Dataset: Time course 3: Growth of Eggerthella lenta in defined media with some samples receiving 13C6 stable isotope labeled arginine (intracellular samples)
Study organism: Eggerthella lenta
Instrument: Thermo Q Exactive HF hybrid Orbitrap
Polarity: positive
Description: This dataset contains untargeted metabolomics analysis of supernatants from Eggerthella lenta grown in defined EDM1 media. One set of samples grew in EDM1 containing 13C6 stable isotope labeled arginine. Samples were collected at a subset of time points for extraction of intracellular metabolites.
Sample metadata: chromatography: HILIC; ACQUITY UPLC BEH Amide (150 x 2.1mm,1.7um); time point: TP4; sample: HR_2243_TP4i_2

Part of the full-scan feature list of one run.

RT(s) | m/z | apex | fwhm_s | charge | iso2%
622 | 74.0982 | 5.0e4 | 9 | - | -
624 | 125.9864 | 6.8e5 | 3 | - | -
624 | 84.9598 | 4.7e5 | 4 | - | -
624 | 60.0446 | 4.6e5 | 5 | - | -
624 | 198.1769 | 2.7e5 | 6 | - | -
624 | 61.0399 | 1.8e5 | 11 | - | -
624 | 215.0773 | 5.0e4 | 5 | - | -
627 | 214.0706 | 4.3e5 | 18 | - | -
627 | 198.1769 | 2.3e5 | 3 | - | -
627 | 74.0602 | 2.0e5 | 12 | - | -
627 | 196.1518 | 6.6e4 | 15 | - | -
627 | 200.0742 | 5.5e4 | 13 | - | -
627 | 87.0918 | 2.6e5 | 14 | - | -
627 | 113.9638 | 1.8e5 | 13 | - | -
627 | 196.1799 | 1.5e5 | 6 | - | -
627 | 231.1300 | 8.0e4 | 15 | - | -
627 | 119.0857 | 7.6e4 | 12 | - | -
627 | 214.1267 | 6.8e4 | 14 | - | -
627 | 204.9186 | 5.7e4 | 32 | - | -
627 | 106.0500 | 5.3e4 | 11 | - | -
627 | 196.2220 | 5.2e4 | 5 | - | -
627 | 228.2316 | 4.7e4 | 21 | - | -
628 | 214.1089 | 4.5e5 | 28 | - | -
628 | 198.1958 | 7.1e4 | 6 | - | -
628 | 214.2036 | 5.7e4 | 11 | - | -
628 | 209.0923 | 4.8e4 | 6 | - | -
629 | 214.1228 | 1.2e5 | 12 | - | -
629 | 197.1684 | 8.6e4 | 6 | - | -
630 | 214.0674 | 3.3e5 | 4 | - | -
630 | 214.1156 | 2.0e5 | 16 | - | -
630 | 158.0194 | 7.5e4 | 10 | - | -
632 | 61.0399 | 2.1e5 | 5 | - | -
632 | 214.0452 | 5.6e4 | 17 | - | -
633 | 95.0493 | 5.5e5 | 6 | - | -
633 | 86.0601 | 2.5e5 | 13 | - | -
633 | 196.1803 | 1.7e5 | 7 | - | -
633 | 323.8886 | 4.9e4 | 30 | - | -
633 | 136.9314 | 4.3e4 | 22 | - | -
633 | 177.9580 | 9.8e4 | 24 | - | -
633 | 218.9841 | 4.8e4 | 16 | - | -
633 | 160.0312 | 4.3e4 | 10 | - | -
635 | 214.0308 | 3.7e5 | 18 | - | -
635 | 167.0130 | 4.5e5 | 29 | 1 | -
635 | 214.1122 | 2.8e5 | 10 | - | -
636 | 214.0467 | 5.2e4 | 3 | - | -
637 | 213.2079 | 1.2e5 | 10 | - | -
638 | 86.0601 | 2.3e5 | 5 | - | -
638 | 132.1047 | 6.2e4 | 15 | - | -
638 | 88.0758 | 2.2e5 | 16 | - | -
638 | 74.0602 | 1.9e5 | 5 | - | -
638 | 214.9771 | 1.1e5 | 7 | - | -
639 | 196.1657 | 3.7e5 | 4 | - | -
639 | 231.1109 | 1.5e5 | 4 | - | -
639 | 198.1814 | 1.4e5 | 4 | - | -
639 | 196.1804 | 1.4e5 | 5 | - | -
639 | 119.0855 | 6.3e4 | 3 | - | -
639 | 230.8903 | 5.4e4 | 32 | - | -
639 | 159.0267 | 5.2e4 | 9 | - | -
640 | 214.0358 | 2.7e5 | 12 | - | -
640 | 196.1556 | 9.4e4 | 7 | - | -
640 | 215.0774 | 6.0e4 | 5 | - | -
640 | 78.0422 | 5.9e4 | 4 | - | -
641 | 196.1616 | 2.8e5 | 15 | - | -
641 | 198.1770 | 2.5e5 | 9 | - | -
641 | 214.1192 | 1.3e5 | 9 | - | -
641 | 215.0807 | 1.2e5 | 10 | - | -
641 | 138.9955 | 7.6e4 | 43 | - | -
641 | 197.1683 | 7.3e4 | 7 | - | -
641 | 158.0194 | 6.6e4 | 17 | - | -
641 | 119.0855 | 6.1e4 | 4 | - | -
642 | 90.0551 | 7.0e5 | 22 | - | -
642 | 214.1460 | 4.2e5 | 26 | - | -
642 | 97.9689 | 2.9e5 | 19 | - | -
642 | 143.9970 | 2.4e5 | 24 | - | -
642 | 271.9172 | 8.6e4 | 18 | - | -
642 | 196.2195 | 6.9e4 | 21 | - | -
642 | 343.2124 | 4.7e4 | 26 | - | -
642 | 126.9898 | 4.7e4 | 16 | - | -
643 | 84.9598 | 7.3e5 | 2 | - | -
643 | 87.0918 | 2.3e5 | 13 | - | -
644 | 78.0423 | 6.7e4 | 9 | - | -
644 | 213.9686 | 5.1e4 | 9 | - | -
644 | 182.1905 | 4.5e4 | 30 | - | -
645 | 216.0809 | 1.4e5 | 10 | - | -
645 | 118.0883 | 4.4e4 | 7 | - | -
646 | 86.0601 | 3.0e5 | 7 | - | -
646 | 88.0758 | 2.4e5 | 15 | - | -
646 | 84.0445 | 9.4e4 | 56 | - | -
646 | 218.1534 | 5.9e4 | 127 | - | -
646 | 214.1386 | 5.4e4 | 9 | - | -
646 | 60.0446 | 5.8e5 | 11 | - | -
646 | 61.0399 | 2.3e5 | 17 | - | -
646 | 214.2101 | 5.8e4 | 14 | - | -
647 | 214.0496 | 8.4e4 | 5 | - | -
647 | 214.1269 | 6.8e4 | 14 | - | -
648 | 196.1799 | 1.6e5 | 11 | - | -
648 | 215.1047 | 1.2e5 | 15 | - | -
648 | 198.1961 | 7.0e4 | 7 | - | -
648 | 95.0493 | 5.5e5 | 16 | - | -
648 | 196.1789 | 1.7e5 | 8 | - | -
648 | 121.9663 | 1.4e5 | 56 | - | -
648 | 213.2073 | 1.1e5 | 12 | - | -
648 | 158.0345 | 5.5e4 | 11 | - | -
648 | 215.0770 | 4.5e4 | 6 | - | -
649 | 86.0601 | 2.6e5 | 5 | - | -
649 | 214.1343 | 5.5e4 | 10 | - | -
649 | 158.0349 | 4.6e4 | 5 | - | -
650 | 231.1303 | 7.7e4 | 8 | - | -
650 | 119.0856 | 6.3e4 | 7 | - | -
650 | 169.0973 | 4.6e4 | 16 | - | -
650 | 213.9758 | 6.6e4 | 7 | - | -
650 | 159.0267 | 5.1e4 | 14 | - | -
650 | 220.1705 | 4.4e4 | 8 | - | -
651 | 214.0331 | 3.8e5 | 16 | - | -
651 | 129.1023 | 7.6e4 | 19 | - | -
652 | 95.0492 | 5.8e5 | 3 | - | -
652 | 214.0534 | 8.3e4 | 7 | - | -
652 | 200.0745 | 7.8e4 | 32 | - | -
652 | 214.0705 | 4.9e5 | 5 | - | -
652 | 214.1506 | 2.4e5 | 6 | - | -
652 | 215.0806 | 1.0e5 | 4 | - | -
652 | 196.1527 | 7.6e4 | 9 | - | -
652 | 216.0734 | 7.1e4 | 17 | - | -
652 | 562.3447 | 6.9e4 | 6 | - | -
656 | 198.1770 | 2.6e5 | 16 | - | -
656 | 113.9638 | 2.4e5 | 39 | - | -
656 | 196.1801 | 1.5e5 | 6 | - | -
656 | 215.1053 | 1.2e5 | 4 | - | -
656 | 173.1284 | 4.5e4 | 22 | - | -
656 | 105.0449 | 2.4e5 | 45 | - | -
656 | 214.0498 | 8.5e4 | 13 | - | -
656 | 119.0857 | 8.1e4 | 12 | - | -
656 | 132.1045 | 7.2e4 | 10 | - | -
656 | 118.0686 | 5.3e4 | 16 | - | -
657 | 95.0492 | 6.4e5 | 5 | - | -
657 | 61.0399 | 2.1e5 | 6 | - | -
657 | 198.1742 | 4.6e4 | 5 | - | -
658 | 216.0809 | 1.3e5 | 12 | - | -
660 | 215.0344 | 4.5e4 | 23 | - | -
661 | 86.0602 | 3.0e5 | 5 | - | -
661 | 196.1798 | 1.5e5 | 6 | - | -
661 | 196.1837 | 7.6e4 | 24 | - | -
662 | 196.1592 | 2.1e5 | 58 | - | -
662 | 158.0198 | 7.2e4 | 9 | - | -
662 | 78.0423 | 6.9e4 | 4 | - | -
662 | 84.9598 | 5.9e5 | 23 | - | -
662 | 214.0570 | 1.2e5 | 13 | - | -
662 | 214.1274 | 1.1e5 | 15 | - | -
662 | 562.8470 | 5.8e4 | 5 | - | -
663 | 214.1494 | 3.3e5 | 7 | - | -
664 | 74.0602 | 2.5e5 | 10 | - | -
664 | 106.0500 | 5.9e4 | 17 | - | -
664 | 88.0758 | 2.4e5 | 12 | - | -
664 | 198.1814 | 1.4e5 | 8 | - | -
664 | 159.0267 | 5.8e4 | 15 | - | -
664 | 198.1961 | 5.6e4 | 5 | - | -
664 | 78.0422 | 5.4e4 | 3 | - | -
664 | 214.1392 | 5.2e4 | 6 | - | -
664 | 220.1705 | 4.9e4 | 13 | - | -
665 | 214.1467 | 4.1e5 | 12 | - | -
665 | 126.0551 | 1.0e5 | 30 | - | -
665 | 132.1045 | 7.7e4 | 17 | - | -
665 | 196.1531 | 7.0e4 | 7 | - | -
665 | 271.9174 | 4.7e4 | 8 | - | -
665 | 90.0551 | 6.2e5 | 18 | - | -
665 | 214.1121 | 2.4e5 | 12 | - | -
665 | 70.0653 | 2.4e5 | 5 | - | -
665 | 84.0809 | 1.6e5 | 63 | - | -
665 | 196.1803 | 1.5e5 | 6 | - | -
665 | 215.0775 | 5.6e4 | 21 | - | -
665 | 118.0884 | 4.9e4 | 7 | - | -
666 | 86.0602 | 3.4e5 | 6 | - | -
666 | 117.1023 | 1.2e5 | 117 | - | -
666 | 214.0536 | 7.2e4 | 7 | - | -
666 | 214.0426 | 6.3e4 | 10 | - | -
667 | 197.1682 | 1.0e5 | 34 | - | -
668 | 196.1616 | 2.3e5 | 23 | - | -
668 | 214.0603 | 1.1e5 | 15 | - | -
668 | 196.1561 | 8.5e4 | 10 | - | -
668 | 214.2121 | 4.9e4 | 23 | - | -
668 | 95.0493 | 6.8e5 | 14 | - | -
668 | 60.0446 | 5.2e5 | 26 | - | -
668 | 214.0292 | 3.1e5 | 6 | - | -
668 | 197.1682 | 8.5e4 | 32 | - | -
668 | 196.1189 | 6.1e4 | 47 | - | -
668 | 215.1504 | 5.2e4 | 40 | - | -
669 | 105.0449 | 2.4e5 | 10 | - | -
669 | 131.9620 | 5.0e4 | 24 | - | -
669 | 70.0653 | 2.3e5 | 5 | - | -
669 | 119.0856 | 7.3e4 | 17 | - | -
670 | 61.0399 | 2.6e5 | 18 | - | -
670 | 213.9680 | 4.7e4 | 7 | - | -
671 | 214.1223 | 1.0e5 | 10 | - | -
672 | 198.1962 | 6.1e4 | 6 | - | -
672 | 214.1550 | 4.7e4 | 8 | - | -
673 | 86.0601 | 3.6e5 | 3 | - | -
673 | 214.1120 | 2.6e5 | 4 | - | -
673 | 70.0653 | 2.4e5 | 3 | - | -
674 | 214.9721 | 2.0e5 | 10 | - | -
674 | 213.2129 | 1.8e5 | 11 | - | -
